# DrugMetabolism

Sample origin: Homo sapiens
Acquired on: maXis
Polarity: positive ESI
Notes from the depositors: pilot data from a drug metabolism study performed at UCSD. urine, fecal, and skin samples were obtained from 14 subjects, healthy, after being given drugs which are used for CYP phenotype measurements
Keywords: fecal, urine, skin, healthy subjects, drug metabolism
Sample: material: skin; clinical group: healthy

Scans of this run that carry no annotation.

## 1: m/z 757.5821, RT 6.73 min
757.5779 (999), 445.2257 (157), 175.1303 (96), 755.5961 (93), 87.0371 (75), 754.5174 (70), 755.4144 (64), 322.2057 (62), 288.0299 (59), 349.1655 (59), 665.4524 (58), 363.9072 (51), 503.7353 (50), 137.1037 (48)

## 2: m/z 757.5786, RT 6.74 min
757.5773 (999), 754.6082 (133), 755.5460 (49), 400.7782 (48), 337.1035 (46), 325.2241 (39), 525.3708 (39), 341.1507 (36), 753.6123 (34), 505.3585 (32), 108.0816 (31), 117.0882 (31), 737.5135 (31), 754.9442 (31)

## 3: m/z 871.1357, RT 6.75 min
871.1265 (999), 679.4678 (653), 244.1639 (574), 563.3726 (550), 233.1759 (472), 273.1848 (425), 447.2975 (425), 186.1271 (393), 157.1222 (385), 355.0764 (370), 117.0919 (362), 101.0915 (354), 869.1515 (346), 867.6894 (330)

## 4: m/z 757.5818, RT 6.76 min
757.5787 (999), 445.2397 (74), 337.1176 (40), 754.6169 (38), 467.3066 (36), 755.5648 (36), 755.6038 (31), 215.1356 (31), 247.8463 (31), 101.0926 (29), 412.3671 (27), 249.1351 (27), 706.4930 (26), 117.0886 (24)

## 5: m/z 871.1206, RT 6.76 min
871.1248 (999), 505.3319 (385), 737.4926 (371), 563.3822 (330), 679.4588 (293), 622.4252 (266), 389.2546 (257), 868.6368 (234), 331.2290 (225), 853.5664 (206), 215.1366 (192), 186.1456 (179), 851.4531 (179), 621.4409 (174)

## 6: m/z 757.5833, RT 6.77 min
757.5773 (999), 754.6201 (55), 365.1314 (52), 753.6190 (50), 117.0874 (49), 687.7968 (46), 467.8273 (42), 589.4855 (42), 151.1089 (41), 307.2646 (37), 345.1669 (35), 413.1851 (35), 467.2785 (35), 467.3310 (35)

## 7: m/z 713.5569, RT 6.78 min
713.5518 (999), 711.6245 (75), 710.1403 (68), 711.5746 (67), 621.4084 (62), 115.0700 (60), 389.2496 (60), 710.8120 (57), 710.4579 (54), 709.6068 (53), 175.1564 (48), 307.1021 (45), 108.0812 (44), 333.9900 (44)

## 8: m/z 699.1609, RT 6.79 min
447.2945 (999), 267.1780 (990), 117.0871 (812), 697.5534 (562), 371.2404 (544), 467.8094 (535), 247.8310 (482), 563.3643 (482), 157.1140 (464), 383.1987 (464), 582.3828 (464), 525.8469 (446), 695.6028 (437), 337.1045 (410)

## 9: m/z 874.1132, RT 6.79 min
874.1043 (999), 871.1236 (116), 871.6289 (72), 217.1022 (45), 302.2030 (42), 175.1300 (37), 871.5559 (33), 273.1831 (32), 680.4627 (30), 331.7280 (25), 866.2864 (24), 621.4206 (23), 386.2176 (22), 690.4634 (21)

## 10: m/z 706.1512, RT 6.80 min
365.1391 (999), 706.1520 (461), 227.2017 (147), 366.1416 (146), 175.1337 (95), 702.5488 (89), 541.2579 (78), 473.2815 (66), 467.8089 (65), 283.2572 (62), 267.1678 (61), 703.5656 (61), 703.5487 (58), 564.3824 (55)

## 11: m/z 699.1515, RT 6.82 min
307.2646 (999), 117.0889 (686), 389.2534 (674), 409.2747 (662), 447.2705 (638), 612.9151 (578), 516.3436 (554), 337.1111 (542), 467.8166 (542), 347.1467 (530), 306.2014 (518), 695.5486 (518), 438.2885 (506), 283.2593 (493)

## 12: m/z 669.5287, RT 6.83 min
669.5280 (999), 667.5437 (109), 325.2039 (47), 374.2403 (37), 311.3120 (36), 646.1471 (35), 474.3426 (32), 170.0283 (31), 329.1574 (30), 121.0999 (29), 195.1043 (29), 326.1982 (29), 496.9457 (29), 652.6246 (29)

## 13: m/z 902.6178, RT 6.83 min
902.6156 (999), 899.6459 (270), 900.2947 (144), 249.0214 (134), 899.9395 (125), 679.4600 (118), 274.1726 (96), 400.6933 (93), 640.4821 (93), 482.3170 (88), 229.1964 (85), 244.1580 (83), 621.4013 (83), 229.1463 (80)

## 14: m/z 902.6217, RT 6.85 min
902.6177 (999), 899.6852 (102), 901.1200 (99), 899.6131 (94), 99.0780 (78), 331.2372 (73), 900.1491 (71), 291.2146 (61), 281.7089 (58), 233.1711 (56), 166.1302 (55), 795.5394 (52), 899.1577 (52), 605.0735 (50)

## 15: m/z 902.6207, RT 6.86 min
902.6195 (999), 900.6644 (89), 900.1448 (77), 900.9579 (70), 679.4590 (47), 901.1002 (40), 399.0489 (37), 621.4213 (37), 737.5226 (36), 899.6326 (32), 261.1043 (29), 302.2063 (29), 360.2450 (29), 891.5684 (29)

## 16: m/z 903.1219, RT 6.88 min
903.1225 (999), 901.6144 (200), 900.6520 (127), 900.1392 (78), 215.1445 (53), 901.1382 (48), 563.3779 (46), 99.0792 (43), 900.2919 (41), 264.0311 (30), 377.2101 (30), 679.4576 (29), 845.1796 (28), 735.4780 (28)

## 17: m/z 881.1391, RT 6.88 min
233.1733 (999), 175.1338 (909), 262.1954 (480), 117.0878 (470), 137.1043 (370), 217.1045 (342), 99.0738 (337), 204.1548 (277), 101.0915 (272), 291.7139 (270), 291.2171 (247), 166.1238 (235), 115.0708 (197), 349.2523 (195)

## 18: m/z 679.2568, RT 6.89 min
365.1358 (999), 337.1037 (586), 366.1355 (205), 338.1101 (103), 677.5333 (72), 233.1776 (65)

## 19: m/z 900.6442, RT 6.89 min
900.6448 (999), 679.4597 (407), 563.3647 (395), 738.5232 (382), 117.0925 (376), 244.1618 (370), 737.5089 (370), 302.2091 (352), 389.2797 (314), 339.1190 (265), 447.2964 (265), 505.3308 (265), 897.6785 (265), 206.1401 (259)

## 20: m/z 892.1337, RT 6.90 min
273.1850 (999), 244.1653 (969), 117.0887 (687), 679.4598 (667), 175.1304 (585), 389.2680 (580), 331.2279 (565), 233.1733 (553), 99.0743 (550), 215.1429 (531), 302.2090 (498), 737.4966 (454), 81.0268 (417), 157.1191 (417)

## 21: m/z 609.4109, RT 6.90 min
609.4129 (999), 175.1324 (194), 262.1309 (175), 283.2641 (144), 203.0854 (99), 327.0627 (94), 81.0255 (90), 337.1076 (90), 204.0860 (85), 213.1224 (83), 135.1160 (78), 249.0601 (76), 291.1546 (76), 348.1983 (76)

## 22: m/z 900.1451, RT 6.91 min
900.1331 (999), 679.4610 (476), 737.4887 (362), 621.4023 (322), 244.1647 (315), 99.0770 (302), 186.1254 (288), 389.2514 (282), 816.2285 (275), 350.2686 (261), 796.5357 (261), 217.1007 (255), 387.2540 (241), 291.2187 (235)

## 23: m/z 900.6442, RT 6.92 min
900.6528 (999), 186.1230 (589), 244.1707 (422), 157.1234 (370), 215.1405 (370), 175.1344 (306), 217.1021 (306), 563.3723 (289), 447.3201 (271), 737.5127 (271), 622.4211 (254), 447.2914 (248), 545.3937 (231), 235.1550 (214)

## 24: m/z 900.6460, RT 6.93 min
900.6476 (999), 108.0823 (306), 157.1112 (291), 215.1408 (291), 737.5034 (280), 795.5404 (229), 897.6825 (214), 233.1804 (199), 621.4243 (195), 273.1825 (192), 100.0788 (184), 302.2063 (181), 293.7021 (166), 679.4554 (159)

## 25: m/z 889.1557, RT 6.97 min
302.2044 (999), 215.1448 (979), 175.1316 (829), 244.1658 (803), 679.4608 (797), 273.1886 (700), 447.2933 (679), 737.5076 (472), 563.3770 (469), 621.4201 (463), 186.1207 (454), 206.1393 (410), 331.2316 (407), 389.2503 (401)

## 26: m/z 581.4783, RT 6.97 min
581.4753 (999), 579.4915 (75), 578.6705 (74), 578.5385 (60), 323.1928 (47), 579.6533 (47), 578.6260 (43), 299.2556 (42), 200.2320 (41), 207.2115 (41), 265.1487 (37), 409.3716 (37), 563.5177 (37), 251.1600 (36)

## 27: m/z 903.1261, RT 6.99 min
903.1221 (999), 900.1368 (88), 900.6429 (84), 901.1509 (81), 621.4173 (60), 737.4944 (44), 117.0861 (42), 796.5458 (38), 137.1007 (33), 360.2448 (28), 563.3768 (28), 899.6127 (27), 175.1295 (26), 447.2999 (24)

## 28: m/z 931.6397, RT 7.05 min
931.6387 (999), 621.4308 (148), 681.4839 (114), 457.7917 (112), 853.5770 (104), 206.1389 (88), 772.0609 (88), 929.6313 (88), 322.2010 (80), 331.2096 (80), 652.1114 (80), 783.5843 (78), 911.0244 (75), 929.5585 (75)

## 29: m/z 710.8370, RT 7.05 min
365.1362 (999), 707.5812 (685), 366.1418 (443), 708.5813 (316), 215.1481 (215), 108.0825 (187), 115.0723 (145), 137.1063 (120), 175.1297 (95), 361.3029 (92), 707.6860 (90), 117.0893 (85), 367.1418 (81), 367.0701 (78)

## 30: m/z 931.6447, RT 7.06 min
931.6382 (999), 929.6702 (152), 195.1463 (93), 505.3250 (77), 698.8145 (75), 330.7209 (73), 929.1550 (73), 255.1649 (66), 534.8903 (66), 503.3136 (64), 920.6464 (64), 893.0725 (60), 582.0838 (59), 929.2394 (57)
